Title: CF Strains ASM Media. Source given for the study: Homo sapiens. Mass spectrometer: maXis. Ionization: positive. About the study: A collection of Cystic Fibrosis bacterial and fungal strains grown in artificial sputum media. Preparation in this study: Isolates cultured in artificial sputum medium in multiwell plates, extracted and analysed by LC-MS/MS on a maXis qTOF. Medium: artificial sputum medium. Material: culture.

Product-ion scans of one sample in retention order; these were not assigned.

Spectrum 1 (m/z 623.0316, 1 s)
strong (>30%): 393.9716 475.9906 477.9942 540.0061 558.0161 623.0331
medium (5-30%): 123.9972 125.9920 213.9328 269.9908 274.9330 288.9367 290.9324 331.9593 333.9565 348.0011 349.9814 351.9578 353.9553 391.9662 415.9776 416.9752 422.9108 455.9864 457.9838 478.9728 496.0065 594.6335

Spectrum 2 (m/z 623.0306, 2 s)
strong (>30%): 477.9909 540.0074 623.0322
medium (5-30%): 125.9900 288.9317 289.9410 290.9231 306.9584 311.9517 330.9531 331.9522 351.9521 352.9454 353.9542 371.9697 373.9679 393.9713 395.9768 400.8691 413.9662 415.9740 455.9883 457.9913 475.9904 478.0709 538.0121 541.0072 558.0126

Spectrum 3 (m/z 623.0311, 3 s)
strong (>30%): 540.0045 623.0293
medium (5-30%): 142.0840 146.9685 164.9976 191.9627 207.9832 222.9905 239.8248 270.9791 274.9387 288.9430 290.9299 310.9276 329.9449 331.9552 351.9599 393.9739 413.9798 415.9741 455.9891 457.9841 475.9977 477.9882 491.5602 539.9551 541.0064 558.0168

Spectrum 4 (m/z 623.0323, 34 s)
strong (>30%): 393.9701 540.0041 558.0223 623.0331
medium (5-30%): 125.9921 167.9419 167.9998 208.9663 267.9400 269.9449 285.9468 287.9553 290.0038 291.9401 311.9442 331.9509 351.9627 353.9585 407.3064 413.9807 415.9708 422.4079 433.9811 455.9862 475.9932 477.9859 541.0104 567.9138

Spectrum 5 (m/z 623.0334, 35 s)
strong (>30%): 477.9874 540.0056 623.0330
medium (5-30%): 210.0574 247.9362 250.9729 287.9492 289.9442 290.0017 290.9192 329.9487 331.9521 351.9565 352.9394 365.9181 373.9570 393.9715 395.9872 413.9743 414.9769 416.9674 455.9856 457.9799 475.9967 540.0862 541.0014 542.0028 558.0136

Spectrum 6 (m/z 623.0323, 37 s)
strong (>30%): 540.0036 623.0300
medium (5-30%): 188.0745 188.9643 204.9694 210.0517 268.9846 282.8395 290.9352 291.9328 292.9216 333.9420 346.1162 351.9626 353.9584 354.9417 393.9765 415.9833 455.9933 457.9817 475.9885 477.9883 478.9837 483.9480 540.9987 542.0035 558.0141 559.0205

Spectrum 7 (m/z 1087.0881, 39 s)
strong (>30%): 922.0077
medium (5-30%): 166.0845 923.0117 924.0048
weak (<5%): 167.0851

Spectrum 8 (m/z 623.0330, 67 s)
strong (>30%): 477.9888 540.0038 558.0213 623.0279
medium (5-30%): 115.0343 126.9966 168.8550 172.0393 204.9724 246.9229 310.0132 328.0230 351.9518 353.9618 393.9711 395.9618 413.9760 457.0046 457.9696 475.9969 476.9990 479.0021 486.8555 495.9943 502.0116 541.0117 559.0117 619.1117

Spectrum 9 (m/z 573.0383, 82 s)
strong (>30%): 130.9997 213.0875 215.0915 246.9887 250.0063 250.9974 276.8439 301.0629 307.9204 324.0821 324.8985 349.2035 352.7936 359.0226 365.3668 370.1318 377.9476 378.8679 382.0653 388.9750 392.8029 404.9750 407.7400 446.8900 466.8501 509.7827 521.9229 529.8272

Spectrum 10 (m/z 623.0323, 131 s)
strong (>30%): 269.9463 393.9690 475.9928 540.0040 558.0187 623.0310
medium (5-30%): 71.9801 199.0107 204.9689 205.0913 246.9212 266.9265 270.0070 287.9537 290.9230 331.9485 351.9618 352.0192 374.9560 395.9616 413.9802 415.9713 455.9947 456.0674 477.9885 478.9852 541.0115 619.2999

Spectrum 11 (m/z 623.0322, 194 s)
strong (>30%): 455.9864 475.9959 477.9882 540.0041 558.0173 623.0289
medium (5-30%): 190.9780 217.0785 254.9208 269.9388 270.9682 274.9354 290.9274 331.9535 342.2548 349.6754 373.9657 375.0238 386.1378 393.9665 411.9856 413.2130 433.9869 456.9982 478.9856 541.0054 602.7900 603.0096

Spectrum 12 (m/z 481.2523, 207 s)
strong (>30%): 252.1189
medium (5-30%): 65.0069 105.9715 110.0974 139.0364 141.1118 150.0961 174.8826 197.1308 199.0669 200.1397 201.1252 206.9716 211.0842 235.0892 240.0773 253.1271 254.1380 274.1054 294.1598 294.8831 300.0290 304.1057 313.1960 328.0376 340.0446 366.9872 408.1093

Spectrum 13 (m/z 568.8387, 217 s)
strong (>30%): 230.1132
medium (5-30%): 112.0521 129.1067 133.0584 186.1249 218.0931 226.1144 231.1171 232.1118 279.0478 296.2467 324.2432 339.2011 341.1526 341.2059 367.1282 382.8676 425.9987 440.7968 451.4904 455.3001 463.1980 468.2815 468.4880 480.1026 498.1225 507.5008 551.2847

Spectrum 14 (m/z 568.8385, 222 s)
strong (>30%): 230.1133
medium (5-30%): 101.0693 133.0635 213.0857 214.0885 215.1442 218.8367 226.1205 228.1702 229.1776 231.1149 245.1149 287.1317 291.7275 331.1669 339.1996 340.2246 349.2154 353.0255 382.2342 391.7482 397.7474 412.2121 422.2819 424.2162 468.2445 469.2597 527.7570

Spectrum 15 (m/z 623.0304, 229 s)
strong (>30%): 475.9919 477.9929 540.0061 623.0313
medium (5-30%): 136.8655 212.9192 231.1013 245.0960 250.9140 256.1728 263.1299 285.0635 306.9723 309.9464 310.0168 311.0222 331.9585 365.9407 382.1715 393.9778 395.9689 399.2430 413.9675 455.9914 475.9349 483.6898 541.0106 558.0161

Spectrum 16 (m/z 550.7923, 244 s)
strong (>30%): 230.1128
medium (5-30%): 116.0751 120.0802 136.0748 155.0807 183.1483 227.0608 235.1399 246.1304 264.1403 265.2690 268.1746 330.1401 337.2282 338.2294 359.1960 365.2129 367.2121 368.2108 399.2114 400.9608 402.0682 404.1595 436.2885 437.0030 458.6657 537.2473 547.3619

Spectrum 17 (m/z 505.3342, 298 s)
strong (>30%): 505.3324
medium (5-30%): 213.1138 215.1092 219.0013 231.1106 241.1537 246.9795 251.1677 271.0470 279.9966 294.1260 315.9181 318.9533 339.7810 340.8518 350.0104 355.2101 364.8810 375.1051 376.9245 380.0454 382.2963 387.1858 446.7307 454.8383 488.9815 503.1800 503.4655

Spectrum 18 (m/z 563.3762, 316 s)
strong (>30%): 563.3785
medium (5-30%): 112.0542 127.1446 184.0763 235.1533 249.0141 257.1538 279.1308 302.9630 321.2149 343.8639 345.1479 348.0678 367.0330 374.7738 376.9782 388.2149 389.0064 393.9779 410.0875 411.0461 427.3126 434.8654 436.9613 438.9832 469.3231 471.8241 491.0449

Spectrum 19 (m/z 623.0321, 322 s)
strong (>30%): 540.0095 623.0311
medium (5-30%): 140.0724 247.8892 255.0097 274.9453 289.9329 320.1860 331.9506 393.9669 394.0606 415.9733 416.9623 428.9906 455.9903 475.9923 477.9870 478.9954 509.1678 534.6285 539.9319 541.0164 542.0125 558.0184 559.0218 602.1118 612.7233 621.5230

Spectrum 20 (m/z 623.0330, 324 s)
strong (>30%): 393.9691 413.9765 477.9939 540.0079 558.0161 623.0330
medium (5-30%): 167.9394 212.9164 237.2766 247.9425 279.1872 287.9471 291.9293 330.9411 331.9550 334.9212 351.9619 369.1535 373.9853 411.9696 444.2424 455.9843 457.9828 475.9903 525.5756 538.0215 541.0022 612.4579

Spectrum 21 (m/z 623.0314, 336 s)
strong (>30%): 540.0069 558.0222 621.4135 623.0330
medium (5-30%): 126.9924 131.0111 202.1077 204.9720 277.2180 288.9264 329.9574 333.9390 340.9913 351.9636 354.9427 394.9771 409.1625 413.9780 415.9736 455.9905 458.7895 475.9957 477.9842 505.2601 533.2144 539.7617 542.0194 559.0206

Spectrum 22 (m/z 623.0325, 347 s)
strong (>30%): 415.9707 477.9883 540.0050 558.0145 623.0303
medium (5-30%): 99.9950 116.0730 125.9916 131.0017 232.9122 267.9469 282.2801 287.9558 291.9380 309.9469 313.1612 317.9742 329.9597 351.9520 369.3641 395.4790 408.7083 413.9689 416.9760 442.1461 475.9921 479.9857 541.0106

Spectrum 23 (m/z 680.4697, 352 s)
strong (>30%): 137.0610 172.8854 217.9200 264.1597 431.3121 680.4630
medium (5-30%): 151.0060 162.9284 191.0880 237.0471 248.9201 285.9269 302.9769 311.1732 323.0846 379.2203 437.1818 470.2540 473.2028 488.3266 513.2402 523.1091 528.7756 528.8579 558.0451 568.1205 634.0147 663.4545

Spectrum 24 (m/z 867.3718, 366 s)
strong (>30%): 453.1686 454.1716
medium (5-30%): 455.1680
weak (<5%): 155.0115 184.0777 206.0434 224.8706 265.1428 371.0313 390.8751 399.1122 404.9273 412.2482 415.1998 442.1418 454.2510 454.8879 455.2791 456.1706 456.2042 457.1793 473.1509 529.1277 606.5837 660.8202 680.9410 775.0579 809.0648

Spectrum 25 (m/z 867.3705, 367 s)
strong (>30%): 453.1681 454.1710
medium (5-30%): 437.1947 453.2706 455.1681
weak (<5%): 115.0365 231.1527 232.8362 242.1021 273.0271 275.1266 288.8518 308.8455 315.1551 320.7412 327.2928 415.2139 438.2337 451.6807 451.7483 456.1678 457.1938 473.1506 548.0875 601.0783 604.5582 737.0511 776.9624

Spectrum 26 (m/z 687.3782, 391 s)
strong (>30%): 409.1920 410.1945
medium (5-30%): 89.0625 97.1022 107.9679 131.0043 132.0804 209.1511 220.0116 297.7581 309.0765 317.1536 319.1380 323.1529 335.1583 337.1481 339.1439 353.1652 371.1809 372.1620 411.1837 411.2724 483.2622 542.0319 547.4787 601.7177 647.0047 661.3318

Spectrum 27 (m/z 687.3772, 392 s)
strong (>30%): 409.1881
medium (5-30%): 99.0096 137.1356 180.9894 196.2417 239.2344 250.1449 283.2845 304.1859 322.2671 323.1579 335.1557 336.1487 339.2610 353.1697 371.1595 383.1404 393.2921 410.1968 412.1920 413.2631 493.2812 500.3927 509.8551 550.4818 558.2709 647.2979 649.1655

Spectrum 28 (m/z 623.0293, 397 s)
strong (>30%): 265.0066 477.9916 540.0090 558.0179 621.4141 623.0356
medium (5-30%): 144.0002 168.0038 204.9859 251.1768 274.9354 283.2975 289.9417 289.9677 290.9216 292.9167 331.9568 333.9468 334.9356 393.9760 413.9742 455.9839 457.9819 459.2504 492.2435 537.9429 549.6520 602.0124

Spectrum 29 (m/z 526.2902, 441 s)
strong (>30%): 184.0721 465.2358
medium (5-30%): 51.0041 85.1003 104.1054 124.9975 131.0884 136.0528 142.9432 167.9782 168.0863 185.0729 185.9938 202.1047 227.1208 242.2847 267.1209 273.1553 285.1778 290.9232 341.2939 342.3028 385.1777 410.2970 466.2460 467.2455 491.2256 526.2914

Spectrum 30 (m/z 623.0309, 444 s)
strong (>30%): 393.9723 415.9877 475.9913 483.3681 540.0016 540.9985 557.9949 623.0280
medium (5-30%): 99.9946 125.9917 184.0709 277.0884 289.9392 290.9277 291.1535 292.9165 333.9394 410.6630 413.2087 413.9673 420.9586 423.1720 455.9918 458.2055 466.2314 478.1010 488.0404 558.0402

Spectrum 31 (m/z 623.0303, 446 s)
strong (>30%): 475.9932 540.0107 541.0029 623.0303
medium (5-30%): 178.9780 231.0616 265.0742 289.9540 292.9060 331.9579 350.3963 351.9562 353.0021 362.2381 373.9788 384.2761 392.0343 395.9763 399.4528 399.9138 413.9678 415.5026 416.9518 419.2429 453.3290 477.9904 481.3834 621.5270

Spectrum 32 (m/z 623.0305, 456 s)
strong (>30%): 325.2389 475.9845 477.9864 540.0055 558.0143 619.4333 623.0273
medium (5-30%): 128.0382 133.0666 184.0695 251.1289 295.2244 323.2511 324.2445 328.1815 331.9518 341.2127 352.2710 393.9735 413.9710 415.9627 441.4645 455.9865 457.9820 540.0704 545.4610 563.2314 621.4109

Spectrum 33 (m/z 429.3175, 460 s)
strong (>30%): 429.3165
medium (5-30%): 98.9817 99.9571 128.1057 132.0859 133.0643 148.1082 162.1299 169.1006 175.0193 214.0868 222.1008 242.2845 253.1434 280.9070 299.3167 302.1641 304.2513 309.2723 311.1273 324.3253 325.3213 354.3148 371.1688 381.3248 391.1027 391.1853 422.4978

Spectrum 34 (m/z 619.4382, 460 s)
strong (>30%): 135.0529 200.1453 228.9878 319.2413 321.2339 347.1782 353.9542 373.9642 415.2521 416.1194 451.0977 455.9852 458.9890 475.9900 477.9914 478.9942 496.3138 532.2365 540.0128 541.0090 558.0070 563.7029 584.3772 617.4709 619.4389
medium (5-30%): 184.9768 190.9724 371.9582

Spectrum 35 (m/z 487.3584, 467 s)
strong (>30%): 487.3591
medium (5-30%): 113.1320 133.0598 137.1377 184.9525 237.1142 253.1434 258.1812 272.9712 274.1153 293.2026 309.1250 313.2206 315.1868 324.1357 329.0717 333.0829 340.3598 343.2300 351.8943 371.1574 372.1729 373.1707 393.8871 428.3568 432.9812 468.2857 473.3365

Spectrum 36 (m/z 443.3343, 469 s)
strong (>30%): 443.3335
medium (5-30%): 86.0971 102.0889 156.9926 158.0980 161.9453 163.1440 164.9951 165.0900 176.8836 202.1074 208.1343 213.0121 241.0331 261.0895 284.2615 296.2330 298.2413 301.2940 340.3254 341.3251 341.3655 348.2940 368.1877 398.3459 402.3909 440.4039 441.4150

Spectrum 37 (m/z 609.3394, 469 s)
strong (>30%): 609.3398
medium (5-30%): 123.9440 164.9389 184.0719 219.0864 225.0493 284.1815 287.2631 320.2287 354.2662 425.4121
weak (<5%): 89.0605 105.1158 137.1261 240.0896 244.2844 281.2436 312.2645 348.2829 463.0738 464.6836 469.3926 492.3759 506.9276 538.3488 554.0884 597.4481 607.5873

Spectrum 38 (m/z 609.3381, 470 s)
strong (>30%): 609.3386
medium (5-30%): 99.1144 165.0897 184.0721 209.1050 255.1369 279.2173 290.2084 313.2772 321.2436 323.9678 339.1950 339.2389 345.2331 380.2120 391.0442 429.2670 434.8865 438.2799 467.3722 483.2444 505.7740 551.2664 564.8088 569.9653 573.3492 574.9687 607.5732

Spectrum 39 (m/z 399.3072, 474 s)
strong (>30%): 399.3068
medium (5-30%): 93.0571 99.0807 127.0371 132.0026 161.9150 167.0211 177.9985 183.8971 184.0699 188.0664 196.0050 207.1034 234.0390 245.1522 259.1085 264.2632 267.1924 271.1484 281.1105 283.2643 296.2987 331.2210 340.3562 343.0978 396.3530 397.2180 397.2479

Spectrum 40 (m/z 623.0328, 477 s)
strong (>30%): 477.9915 540.0028 558.0148 623.0314
medium (5-30%): 86.0971 125.9951 164.9185 195.0015 246.9106 264.2598 268.9270 290.0017 290.9232 309.9505 309.9995 319.1732 332.0353 333.9506 351.2161 393.9688 440.4296 455.9834 473.9985 503.0370 539.0226 560.2353 619.4427 620.4625

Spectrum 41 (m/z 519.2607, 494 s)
strong (>30%): 519.2587
medium (5-30%): 109.0965 110.8497 135.0046 135.1039 160.9528 161.1167 166.0643 175.1590 184.0724 189.7933 199.1232 223.0145 235.0133 249.0959 249.1179 252.0537 254.8196 259.0574 269.2142 290.0188 293.1519 299.0248 306.2800 307.0998 363.1755 458.3936 517.3624

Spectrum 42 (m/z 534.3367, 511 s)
strong (>30%): 422.2160 534.3387
medium (5-30%): 93.0685 103.0815 121.0640 143.0167 154.0254 165.0538 239.1479 240.2651 243.1020 257.2138 261.1601 264.2654 277.1845 282.2954 283.2573 304.1958 320.1468 340.3084 348.2048 364.1859 366.2525 374.3412 474.1974 490.8376 531.3850 532.3674

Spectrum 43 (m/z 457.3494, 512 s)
strong (>30%): 457.3495
medium (5-30%): 130.0775 141.0316 156.0874 158.0930 158.9590 169.0851 177.1640 194.1198 211.1305 214.1102 218.1900 225.0494 242.1732 262.8527 268.9726 314.2418 333.2208 347.1561 348.2755 351.2496 353.2419 378.3109 382.0123 392.0075 438.3285 442.3464 451.0641

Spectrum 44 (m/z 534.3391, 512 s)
strong (>30%): 534.3389
medium (5-30%): 119.0862 145.0638 165.0538 187.1134 222.1089 223.0944 223.1152 241.1103 262.2150 267.1143 278.1718 282.2798 332.3215 346.2344 360.9348 363.1588 367.2158 392.3185 422.2109 423.2151 457.2278 474.3361 475.3367 479.3018 485.3876 515.3542 519.4961

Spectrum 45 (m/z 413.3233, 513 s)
strong (>30%): 413.3234
medium (5-30%): 80.9438 103.0574 109.1069 115.0430 123.0803 153.0528 157.0724 163.0045 181.1015 208.9440 227.1357 233.0213 241.2369 265.2625 273.0436 274.0101 279.2870 283.1839 284.2018 302.1367 312.2822 338.1376 340.3234 350.2557 354.2177 373.9623 376.3572

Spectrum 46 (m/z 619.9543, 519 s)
strong (>30%): 117.0949 137.1052 146.1215 159.1420 175.1342 184.0685 251.9936 264.2695 450.8869 477.3618 514.7182
medium (5-30%): 99.0787 108.0856 199.1707 204.1487 231.1588 233.1396 242.2754 247.2512 265.1686 309.2222 317.1415 459.2960 478.3580 488.2649 496.5444 505.3312 540.0068

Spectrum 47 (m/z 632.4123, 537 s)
strong (>30%): 460.2612 632.4120
medium (5-30%): 217.0551 223.0885 252.0990 265.2787 276.1168 277.0659 296.3323 297.1849 305.1502 308.1612 310.1630 313.2102 404.3175 419.1257 461.2193 461.2709 463.2296 499.2811 520.2936 572.3884 573.4056 574.7681 575.3495 576.3680 629.4171 629.4728

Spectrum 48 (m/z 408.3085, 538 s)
strong (>30%): 94.0222 96.9983 97.1021 124.9976 146.0568 150.0914 152.0632 164.1053 165.1051 178.1208 178.1471 180.1025 183.0517 184.0741 192.1309 195.0911 221.1707 234.9797 242.1425 248.1618 250.1763 251.1872 264.2671 265.2659 266.1667 294.1806 328.8088 355.2138

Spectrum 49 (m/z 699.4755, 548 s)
strong (>30%): 184.0736
medium (5-30%): 109.0986 157.1028 166.1616 186.1251 213.0732 215.1462 229.1385 235.1687 237.2278 242.2812 244.1569 271.9674 273.1916 313.1998 333.1703 352.1760 416.2821 417.1708 460.2639 487.3059 519.4240 522.8001 552.4805 561.4809 564.3790 579.1183 655.5472

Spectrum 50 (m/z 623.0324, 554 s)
strong (>30%): 264.2684 623.0319
medium (5-30%): 87.0460 173.0763 193.0851 193.1988 200.1287 239.1206 240.7865 258.9966 306.1339 340.1696 361.2675 363.2462 382.2730 391.3234 392.2598 427.2678 452.2943 477.9844 493.3341 501.2823 503.7108 522.4048 540.0084 604.5942 621.4316 621.4941

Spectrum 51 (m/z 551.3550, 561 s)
strong (>30%): 411.3831 551.3547
medium (5-30%): 98.0663 150.0963 205.0402 215.0654 216.0620 250.2517 251.0888 264.2657 265.2672 266.1310 274.1781 282.2739 283.2576 308.1369 327.2044 351.2014 379.2087 380.3941 412.3903 419.3172 439.2306 491.3364 491.8912 534.3945 549.3481 549.4250
